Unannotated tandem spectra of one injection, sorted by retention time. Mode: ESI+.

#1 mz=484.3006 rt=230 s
m/e: 110.0721; 156.0771; 182.0957; 183.1025; 385.0494; 420.2881; 438.2917; 466.2904; 484.3018
I(rel): 48; 43; 291; 999; 24; 31; 35; 34; 147

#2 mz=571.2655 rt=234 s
m/e: 183.1021; 264.1231; 265.1092; 282.1345; 283.1415; 348.0867; 349.0874; 374.0681; 390.0427; 391.0465; 392.0427; 408.0527; 552.0958; 571.2656
I(rel): 83; 162; 153; 115; 84; 133; 42; 108; 999; 260; 82; 104; 56; 764

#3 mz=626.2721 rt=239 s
m/e: 183.1033; 208.0995; 318.1237; 319.1290; 320.1352; 336.1335; 337.1404; 338.1419; 339.1499; 541.0117; 608.2673; 623.0325; 624.0341; 626.2702
I(rel): 45; 53; 38; 238; 51; 66; 999; 184; 35; 63; 46; 539; 235; 356

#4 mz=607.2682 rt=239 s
m/e: 167.0841; 195.1004; 197.1188; 198.1189; 210.1276; 211.1346; 212.1377; 226.0838; 237.1447; 348.0872; 361.0775; 374.0737; 523.2495; 561.2462
I(rel): 48; 49; 74; 48; 101; 999; 164; 65; 47; 66; 56; 45; 50; 44

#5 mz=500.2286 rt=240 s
m/e: 196.1119; 197.1182; 198.1217
I(rel): 111; 999; 139

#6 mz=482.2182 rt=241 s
m/e: 133.1026; 156.0799; 182.0973; 183.1046; 197.1192; 198.1209; 229.1302; 287.1992; 426.3296; 443.3638; 461.3720; 462.3770; 479.3853; 480.3894
I(rel): 96; 135; 294; 999; 796; 176; 94; 130; 94; 234; 255; 180; 281; 128

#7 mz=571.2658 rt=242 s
m/e: 182.0967; 183.1031; 184.1078; 197.1168; 263.1212; 264.1247; 265.1096; 281.1266; 282.1348; 283.1371; 284.1435; 550.2653; 569.2481; 571.2665
I(rel): 50; 335; 55; 138; 84; 342; 231; 119; 831; 228; 56; 86; 68; 999

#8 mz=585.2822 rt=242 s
m/e: 183.1023; 196.1074; 197.1204; 211.1330; 212.1384; 278.1393; 279.1476; 296.1508; 297.1573; 298.1645; 329.1461; 423.1914; 582.2732; 585.2816
I(rel): 33; 24; 58; 141; 39; 70; 29; 26; 77; 23; 21; 23; 25; 999

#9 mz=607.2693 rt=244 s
m/e: 130.0825; 196.1118; 197.1191; 207.1047; 210.1261; 211.1337; 212.1365; 250.1513; 281.1407; 288.0745; 318.1469; 361.0768; 605.2739; 607.2702
I(rel): 28; 41; 166; 29; 174; 999; 146; 24; 35; 25; 26; 39; 31; 100

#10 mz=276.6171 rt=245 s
m/e: 99.0644; 120.0799; 169.0921; 171.1022; 182.0948; 183.1024; 184.1059; 196.1110; 197.1183; 198.1222; 199.0961; 200.1072; 272.1407
I(rel): 24; 39; 24; 23; 196; 999; 133; 50; 318; 57; 22; 31; 28

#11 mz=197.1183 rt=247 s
m/e: 129.0685; 153.0688; 154.0786; 155.0840; 156.0891; 166.0745; 167.0807; 180.0799; 181.0869; 182.0937; 183.0973; 194.0963; 195.1008; 197.1174
I(rel): 48; 53; 138; 680; 79; 126; 38; 62; 242; 487; 143; 42; 91; 999

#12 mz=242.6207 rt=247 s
m/e: 166.0765; 167.0821; 168.0789; 170.0619; 172.0374; 180.0782; 181.0873; 182.0964; 183.0743; 183.1035; 184.1065; 196.1133; 197.1189; 199.0733
I(rel): 127; 50; 43; 33; 36; 71; 72; 175; 31; 999; 158; 35; 154; 117

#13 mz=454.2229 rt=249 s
m/e: 182.0966; 183.1026; 184.1048; 185.1085
I(rel): 141; 999; 151; 23

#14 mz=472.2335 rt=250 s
m/e: 182.0963; 183.1023; 184.1055
I(rel): 128; 999; 129

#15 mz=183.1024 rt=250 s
m/e: 116.0583; 122.0821; 129.0740; 144.0768; 153.0691; 154.0724; 156.0844; 165.0682; 166.0713; 166.1631; 167.0776; 180.0854; 181.0868; 183.1006
I(rel): 69; 58; 76; 76; 59; 82; 80; 137; 429; 62; 247; 117; 728; 999

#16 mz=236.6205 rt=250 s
m/e: 91.0515; 92.0551; 162.0338; 163.0618; 164.0498; 165.0690; 166.0755; 167.0825; 172.0383; 181.0850; 182.0937; 183.1018; 184.1041; 199.0734
I(rel): 57; 39; 40; 61; 50; 142; 235; 117; 54; 90; 136; 999; 115; 262

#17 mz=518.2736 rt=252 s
m/e: 183.1023; 196.1122; 197.1181; 198.1250; 210.1277; 211.1333; 212.1364; 213.1131; 225.1131; 234.1223; 456.2783; 457.2828; 516.2612; 518.2738
I(rel): 59; 74; 226; 50; 67; 999; 245; 24; 42; 35; 37; 30; 42; 44

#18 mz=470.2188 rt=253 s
m/e: 182.0966; 183.1025; 184.1064
I(rel): 140; 999; 114

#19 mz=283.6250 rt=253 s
m/e: 119.0732; 158.0954; 183.1039; 196.1113; 197.1182; 198.1213; 211.1335; 212.1402; 214.1214
I(rel): 29; 37; 53; 152; 999; 178; 147; 75; 20

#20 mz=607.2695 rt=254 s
m/e: 183.1030; 196.1105; 197.1177; 207.1020; 210.1278; 211.0998; 211.1335; 212.1353; 235.1373; 247.1073; 315.1407; 316.1253; 317.1505; 529.3594
I(rel): 118; 45; 97; 41; 127; 65; 999; 200; 53; 59; 56; 90; 39; 38

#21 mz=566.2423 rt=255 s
m/e: 197.1184; 210.1277; 211.1337; 212.1371
I(rel): 43; 108; 999; 155

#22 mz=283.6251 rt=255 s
m/e: 106.0749; 119.0727; 156.0846; 166.0702; 182.0955; 183.1021; 196.1113; 197.1177; 198.1207; 210.1257; 211.1328; 212.1413; 213.1121; 214.1192
I(rel): 22; 30; 21; 21; 53; 174; 157; 999; 184; 24; 106; 69; 23; 30

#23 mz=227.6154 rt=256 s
m/e: 92.0557; 144.0435; 146.0601; 165.0710; 166.0766; 167.0820; 174.0534; 180.0811; 181.0856; 182.0945; 183.1026; 184.1075; 199.0734; 200.0729
I(rel): 80; 58; 78; 49; 210; 80; 53; 42; 119; 204; 999; 248; 82; 37

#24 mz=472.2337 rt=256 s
m/e: 182.0960; 183.1025; 184.1058
I(rel): 129; 999; 156

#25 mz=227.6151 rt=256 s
m/e: 116.0480; 144.0446; 146.0579; 165.0675; 166.0757; 167.0769; 168.0782; 172.0414; 181.0873; 182.0941; 183.1029; 184.1076; 199.0735; 200.0724
I(rel): 46; 108; 56; 97; 259; 126; 39; 62; 100; 161; 999; 152; 103; 46

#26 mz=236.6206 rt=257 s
m/e: 92.0548; 116.0504; 144.0441; 146.0583; 165.0690; 166.0765; 167.0810; 168.0807; 172.0390; 181.0860; 182.0958; 183.1023; 184.1057; 199.0739
I(rel): 33; 62; 71; 40; 40; 188; 58; 31; 99; 79; 170; 999; 173; 90

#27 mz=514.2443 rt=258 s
m/e: 196.1106; 197.1177; 210.1276; 211.0984; 211.1339; 212.1369; 227.1287
I(rel): 22; 98; 118; 57; 999; 132; 30

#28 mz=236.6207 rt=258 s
m/e: 92.0550; 116.0509; 117.0563; 144.0430; 146.0621; 165.0717; 166.0756; 167.0822; 172.0385; 181.0871; 182.0960; 183.1026; 184.1081; 199.0733
I(rel): 69; 63; 44; 92; 52; 59; 173; 76; 104; 54; 185; 999; 237; 176

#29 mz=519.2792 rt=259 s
m/e: 183.1026; 197.1170; 198.1201; 210.1245; 211.0993; 211.1340; 212.1048; 212.1371; 213.1405; 225.1129; 227.1297; 272.1263; 516.2607; 517.2653
I(rel): 82; 325; 102; 48; 198; 999; 110; 329; 64; 72; 126; 55; 110; 62

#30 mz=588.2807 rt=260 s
m/e: 183.1021; 207.1028; 220.1108; 221.1178; 233.1215; 237.1149; 255.1229; 263.1356; 281.1382; 301.1292; 508.2332; 510.2455; 544.2517; 552.2645
I(rel): 571; 529; 601; 348; 275; 407; 487; 273; 999; 454; 583; 265; 297; 371

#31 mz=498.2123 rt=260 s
m/e: 121.1003; 183.1019; 196.1118; 197.1185; 198.1209; 205.1257; 210.1285; 211.1348; 213.1149; 272.1291
I(rel): 22; 25; 140; 999; 126; 21; 33; 54; 29; 22

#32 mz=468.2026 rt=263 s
m/e: 139.0492; 182.0956; 183.1026; 184.1055
I(rel): 23; 122; 999; 122

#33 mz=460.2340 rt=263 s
m/e: 182.0941; 183.1024; 184.1046; 196.1119; 197.1174; 198.1205; 211.0976; 211.1316
I(rel): 40; 177; 35; 83; 999; 186; 20; 22

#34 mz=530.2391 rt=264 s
m/e: 183.1027; 184.0852; 184.1077; 197.1184; 210.1298; 211.1332; 212.1328; 224.1048; 225.1131; 226.1161; 241.1454; 242.1483; 369.1974; 527.3035
I(rel): 499; 63; 97; 190; 40; 158; 46; 61; 999; 213; 149; 54; 44; 71

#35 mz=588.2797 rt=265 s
m/e: 183.1029; 197.1161; 220.1088; 221.1175; 233.1197; 237.1127; 255.1249; 281.1389; 282.1403; 298.1375; 299.1494; 300.1547; 462.2224; 544.2515
I(rel): 211; 92; 300; 139; 119; 108; 188; 999; 153; 127; 822; 179; 80; 76

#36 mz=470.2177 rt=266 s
m/e: 182.0962; 183.1020; 184.1054
I(rel): 108; 999; 129

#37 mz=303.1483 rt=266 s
m/e: 119.0720; 120.0801; 158.0963; 183.1050; 196.1116; 197.1182; 198.1214; 210.1283; 211.1333; 212.1386; 230.1535; 286.1570
I(rel): 52; 36; 34; 34; 131; 999; 128; 49; 523; 152; 52; 44

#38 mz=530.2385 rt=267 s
m/e: 182.0957; 183.1024; 184.0864; 197.1198; 211.1316; 224.1058; 225.1126; 226.1160
I(rel): 37; 262; 91; 63; 25; 115; 999; 155

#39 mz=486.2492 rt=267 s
m/e: 182.0946; 183.1022; 196.1116; 197.1191; 198.1212; 199.1246
I(rel): 32; 52; 279; 999; 435; 26

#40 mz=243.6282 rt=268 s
m/e: 146.0597; 155.0829; 163.0617; 166.0744; 169.0879; 181.0864; 182.0955; 183.1022; 184.1062; 196.1115; 197.1182; 198.1219
I(rel): 21; 21; 26; 23; 34; 56; 157; 999; 168; 63; 435; 86

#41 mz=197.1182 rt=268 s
m/e: 144.0437; 153.0674; 154.0767; 155.0830; 156.0854; 166.0758; 167.0802; 168.0919; 180.0800; 181.0872; 182.0942; 183.0955; 195.1051; 197.1172
I(rel): 51; 79; 254; 823; 144; 197; 70; 111; 163; 372; 817; 99; 122; 999

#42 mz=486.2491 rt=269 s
m/e: 183.1022; 196.1118; 197.1180; 198.1212
I(rel): 22; 158; 999; 159

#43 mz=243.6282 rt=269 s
m/e: 146.0575; 155.0833; 163.0605; 166.0725; 169.0881; 181.0858; 182.0950; 183.1018; 184.1062; 196.1111; 197.1180; 198.1256
I(rel): 23; 28; 31; 50; 30; 33; 251; 999; 117; 23; 273; 63

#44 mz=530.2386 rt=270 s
m/e: 182.0955; 183.1023; 184.0878; 224.1069; 225.1130; 226.1163
I(rel): 27; 283; 82; 99; 999; 138

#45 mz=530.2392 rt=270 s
m/e: 182.0957; 183.1026; 184.0865; 224.1071; 225.1133; 226.1157
I(rel): 41; 294; 95; 95; 999; 159

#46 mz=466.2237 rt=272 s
m/e: 182.0944; 183.1027; 184.1063; 196.1107; 197.1184; 198.1217; 237.1121; 255.1221; 466.2194
I(rel): 43; 309; 36; 102; 999; 138; 24; 21; 34

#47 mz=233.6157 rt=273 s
m/e: 91.0472; 116.0487; 144.0438; 155.0825; 158.0592; 172.0404; 181.0869; 182.0957; 183.1023; 184.1045; 196.1117; 197.1173; 198.1201; 200.1065
I(rel): 49; 52; 193; 55; 44; 174; 62; 216; 999; 73; 122; 610; 128; 65

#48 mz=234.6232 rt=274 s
m/e: 91.0461; 116.0499; 144.0454; 155.0836; 166.0746; 172.0395; 181.0883; 182.0956; 183.1024; 184.1056; 196.1120; 197.1185; 198.1208; 200.1059
I(rel): 64; 82; 113; 59; 52; 167; 97; 194; 999; 133; 120; 756; 233; 83

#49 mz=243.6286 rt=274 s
m/e: 91.0479; 92.0533; 99.0627; 116.0492; 144.0442; 172.0392; 181.0867; 182.0954; 183.1026; 184.1059; 196.1117; 197.1182; 198.1219; 200.1053
I(rel): 77; 54; 121; 67; 128; 248; 95; 250; 991; 170; 152; 999; 165; 71

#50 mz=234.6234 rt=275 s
m/e: 91.0509; 92.0546; 116.0514; 144.0436; 155.0842; 172.0385; 181.0900; 182.0968; 183.1012; 184.1070; 196.1106; 197.1175; 198.1219; 200.1046
I(rel): 125; 93; 105; 90; 99; 223; 129; 305; 999; 177; 117; 802; 158; 99

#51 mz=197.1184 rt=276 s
m/e: 153.0686; 154.0754; 155.0835; 156.0845; 165.0752; 166.0775; 168.0926; 180.0831; 181.0872; 182.0955; 183.0995; 194.0995; 195.1031; 197.1180
I(rel): 89; 181; 512; 26; 23; 149; 45; 47; 299; 620; 83; 31; 83; 999

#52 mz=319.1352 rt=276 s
m/e: 120.0816; 143.0849; 174.0856; 182.0539; 182.0903; 183.1025; 194.0919; 196.1135; 197.1187; 198.1221; 210.1293; 211.1340; 212.1379; 234.0745
I(rel): 53; 45; 45; 59; 48; 68; 40; 145; 501; 121; 143; 999; 204; 48

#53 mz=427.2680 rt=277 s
m/e: 120.0848; 121.1001; 133.1005; 137.0592; 177.1286; 178.1311; 183.1024; 211.1372; 289.2135; 337.2361; 354.2525; 355.2581; 425.2241; 427.2675
I(rel): 54; 54; 84; 64; 61; 59; 59; 62; 57; 74; 57; 66; 58; 999

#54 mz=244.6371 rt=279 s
m/e: 92.0523; 137.0827; 145.0497; 156.0793; 157.0557; 164.0741; 166.0735; 170.0748; 181.0881; 182.0984; 183.1025; 184.1085; 196.1124; 197.1196
I(rel): 72; 67; 83; 92; 85; 114; 101; 151; 82; 347; 999; 178; 156; 380

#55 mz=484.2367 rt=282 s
m/e: 196.1128; 197.1191; 198.1223
I(rel): 102; 999; 114

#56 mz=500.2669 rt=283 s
m/e: 196.1129; 197.1193; 198.1226; 210.1286; 211.1353; 212.1384; 485.2441; 500.2674
I(rel): 52; 492; 74; 127; 999; 257; 36; 366

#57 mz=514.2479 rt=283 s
m/e: 182.0972; 183.1036; 184.0886; 211.1352; 224.1083; 225.1145; 226.1178
I(rel): 28; 294; 66; 49; 84; 999; 136

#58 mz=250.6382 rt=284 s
m/e: 98.0559; 163.0635; 181.0879; 182.0958; 183.1042; 196.1124; 197.1195; 198.1230; 210.1277; 211.1355; 212.1388
I(rel): 22; 29; 24; 37; 37; 175; 999; 132; 21; 88; 35

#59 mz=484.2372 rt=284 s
m/e: 196.1130; 197.1194; 198.1229; 358.1680
I(rel): 108; 999; 148; 24

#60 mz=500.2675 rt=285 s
m/e: 183.1041; 184.0881; 196.1130; 197.1196; 198.1235; 210.0928; 210.1289; 211.0989; 211.1354; 212.1024; 212.1390; 500.2683
I(rel): 64; 38; 93; 522; 62; 80; 129; 999; 877; 148; 139; 156

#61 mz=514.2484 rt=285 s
m/e: 182.0970; 183.1038; 184.0880; 224.1085; 225.1148; 226.1179
I(rel): 48; 317; 81; 118; 999; 132

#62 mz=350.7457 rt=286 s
m/e: 202.0796; 259.0815; 275.0733; 287.0694; 302.0873; 303.0817; 304.0974; 308.0778; 320.0928; 329.0697; 330.0765; 338.0817; 348.0901; 349.0934
I(rel): 63; 61; 170; 176; 94; 61; 80; 79; 64; 75; 238; 103; 999; 320

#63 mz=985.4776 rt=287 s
m/e: 136.0766; 196.1143; 197.1200; 198.1245; 210.0930; 211.0991; 212.1028; 482.2206; 483.2243; 484.2354; 500.2344; 501.2354; 502.2486; 522.2090
I(rel): 33; 124; 999; 126; 133; 787; 138; 145; 36; 58; 217; 115; 74; 33

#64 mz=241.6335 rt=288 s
m/e: 98.0552; 144.0496; 155.0857; 166.0789; 172.0430; 182.0960; 183.1047; 184.1071; 196.1157; 197.1202; 198.1228; 200.1071; 211.1351; 212.1395
I(rel): 147; 44; 60; 61; 118; 142; 434; 70; 66; 999; 160; 53; 178; 60

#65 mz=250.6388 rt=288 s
m/e: 98.0561; 99.0611; 106.0714; 144.0455; 166.0782; 172.0404; 182.0965; 196.1136; 197.1201; 198.1241; 210.1303; 211.1357; 212.1401; 214.1232
I(rel): 276; 40; 185; 32; 38; 62; 38; 114; 999; 162; 36; 281; 74; 47

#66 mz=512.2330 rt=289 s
m/e: 182.0972; 183.1040; 184.0885; 224.1090; 225.1154; 226.1188
I(rel): 23; 224; 61; 102; 999; 116

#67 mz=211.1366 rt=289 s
m/e: 165.0725; 166.0768; 167.0858; 168.0924; 169.0992; 181.0914; 184.0880; 194.1004; 195.1048; 196.1101; 197.1175; 199.0777; 200.0759; 211.1354
I(rel): 66; 188; 102; 280; 81; 32; 37; 70; 842; 367; 39; 102; 32; 999

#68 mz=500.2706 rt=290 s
m/e: 196.1137; 197.1203; 198.1237; 210.1298; 211.1366; 212.1393; 500.2700
I(rel): 111; 336; 54; 243; 999; 312; 126

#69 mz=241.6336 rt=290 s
m/e: 98.0556; 106.0711; 132.0910; 156.0871; 166.0793; 182.0975; 183.1026; 195.1032; 196.1126; 197.1198; 198.1221; 200.0723; 210.1283; 211.1363
I(rel): 145; 76; 44; 49; 78; 50; 66; 96; 111; 999; 90; 54; 63; 175

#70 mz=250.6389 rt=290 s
m/e: 98.0556; 106.0714; 144.0454; 166.0774; 172.0409; 177.0859; 182.0966; 183.1040; 196.1140; 197.1203; 198.1238; 211.1361; 212.1403; 214.1218
I(rel): 290; 122; 34; 52; 66; 33; 48; 40; 210; 999; 185; 234; 51; 39

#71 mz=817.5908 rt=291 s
m/e: 159.1189; 161.1338; 193.1244; 207.1391; 213.1656; 313.2174; 319.2469; 337.2560; 338.2586; 355.2672; 356.2710; 357.2747; 373.2773; 374.2806
I(rel): 47; 37; 29; 28; 26; 27; 25; 134; 38; 999; 239; 29; 524; 138

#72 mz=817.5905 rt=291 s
m/e: 147.1173; 159.1194; 161.1335; 173.1354; 193.1258; 195.1399; 319.2452; 337.2574; 338.2630; 355.2667; 356.2702; 373.2766; 374.2816; 391.2882
I(rel): 24; 41; 40; 27; 23; 24; 52; 196; 37; 999; 222; 521; 138; 43

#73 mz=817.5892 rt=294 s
m/e: 129.1029; 136.0786; 271.1700; 335.2393; 337.2574; 353.2507; 354.2548; 355.2659; 356.2730; 371.2590; 373.2787; 374.2803; 389.2733; 412.2697
I(rel): 102; 74; 116; 115; 161; 423; 134; 999; 167; 158; 481; 141; 132; 213

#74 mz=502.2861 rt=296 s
m/e: 179.0937; 183.1052; 184.0884; 196.1129; 197.1199; 198.1234; 210.0944; 210.1302; 211.0995; 211.1359; 212.1028; 212.1388; 487.2619; 502.2851
I(rel): 24; 40; 42; 157; 999; 165; 40; 96; 539; 817; 99; 147; 27; 519

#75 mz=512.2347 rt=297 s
m/e: 183.1041; 184.0883; 224.1095; 225.1154; 226.1185
I(rel): 181; 126; 80; 999; 128

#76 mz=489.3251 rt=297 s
m/e: 119.0838; 135.1143; 145.1036; 159.1174; 161.1341; 173.1352; 175.1491; 183.1050; 187.1491; 189.1276; 197.1196; 198.1252; 207.1344; 225.1173
I(rel): 69; 66; 122; 87; 103; 112; 124; 244; 145; 66; 999; 129; 82; 81

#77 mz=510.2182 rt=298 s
m/e: 183.0829; 183.1051; 184.0883; 197.1200; 224.1081; 225.1152; 226.1184; 447.2453; 465.2539; 483.2645
I(rel): 75; 129; 224; 27; 287; 999; 67; 57; 51; 25

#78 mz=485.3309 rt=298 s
m/e: 145.1012; 175.1508; 182.0939; 183.1061; 185.1276; 187.1505; 189.1262; 196.1148; 197.1198; 198.1229; 201.1275; 211.1002; 225.1150; 229.1618
I(rel): 53; 83; 72; 128; 47; 87; 48; 83; 999; 141; 57; 87; 146; 53

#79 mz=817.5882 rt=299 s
m/e: 159.1178; 173.1330; 319.2448; 337.2550; 338.2577; 343.2653; 355.2659; 356.2689; 357.2751; 373.2764; 374.2799; 375.2819; 391.2879; 392.2895
I(rel): 59; 26; 29; 142; 37; 27; 999; 230; 27; 644; 166; 24; 184; 35

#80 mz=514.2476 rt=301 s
m/e: 182.0972; 183.1038; 184.0884; 224.1083; 225.1149; 226.1184
I(rel): 27; 269; 102; 78; 999; 140

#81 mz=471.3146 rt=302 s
m/e: 119.0874; 133.1034; 145.1020; 157.1017; 173.1335; 182.0977; 183.1046; 184.1111; 197.1197; 201.1325; 210.1312; 211.1352; 212.1388; 435.2885
I(rel): 53; 52; 50; 62; 53; 58; 694; 69; 142; 56; 82; 999; 103; 55

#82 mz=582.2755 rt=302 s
m/e: 292.1362; 293.1414; 294.1446; 295.1473
I(rel): 129; 999; 191; 24

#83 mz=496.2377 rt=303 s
m/e: 196.1133; 197.1195; 210.1291; 211.1354; 212.1398
I(rel): 112; 263; 366; 999; 46

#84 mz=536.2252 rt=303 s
m/e: 183.1044; 184.1082; 211.1384; 245.0529; 262.0547; 263.0615; 264.0643; 265.0591; 498.3230; 499.3289; 516.3377; 517.3378; 534.3453; 536.2309
I(rel): 98; 28; 26; 22; 107; 999; 137; 34; 89; 54; 162; 63; 77; 120

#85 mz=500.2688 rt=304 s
m/e: 196.1128; 197.1197; 198.1231; 210.1296; 211.1354; 212.1384; 500.2686
I(rel): 47; 268; 40; 97; 999; 172; 46

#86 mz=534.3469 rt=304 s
m/e: 182.0839; 183.1040; 211.1331; 240.1328; 262.0548; 263.0616; 264.0638; 313.2154; 480.3136; 498.3225; 499.3234; 516.3369; 517.3394; 534.3459
I(rel): 117; 225; 59; 77; 160; 999; 130; 61; 79; 338; 173; 595; 252; 360

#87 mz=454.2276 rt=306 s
m/e: 182.0977; 183.1040; 184.1075
I(rel): 125; 999; 120

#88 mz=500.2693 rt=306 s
m/e: 183.1022; 196.1138; 197.1199; 198.1229; 211.1349; 212.1399
I(rel): 26; 108; 999; 130; 235; 32

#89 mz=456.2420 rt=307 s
m/e: 182.0974; 183.1040; 184.1072
I(rel): 106; 999; 126

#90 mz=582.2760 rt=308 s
m/e: 292.1354; 293.1411; 294.1437; 295.1484; 500.2043
I(rel): 109; 999; 193; 26; 43

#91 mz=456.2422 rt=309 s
m/e: 182.0974; 183.1037; 184.1078
I(rel): 106; 999; 128

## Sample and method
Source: Mus musculus
Acquired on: impact
Study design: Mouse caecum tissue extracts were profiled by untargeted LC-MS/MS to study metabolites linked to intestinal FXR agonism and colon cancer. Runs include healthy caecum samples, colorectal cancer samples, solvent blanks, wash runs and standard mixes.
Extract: methanol-water (1:1)
Method: C18 RP-UHPLC, Bruker Maxis Impact, positive ESI
Health: healthy
Material: caecum tissue
Project: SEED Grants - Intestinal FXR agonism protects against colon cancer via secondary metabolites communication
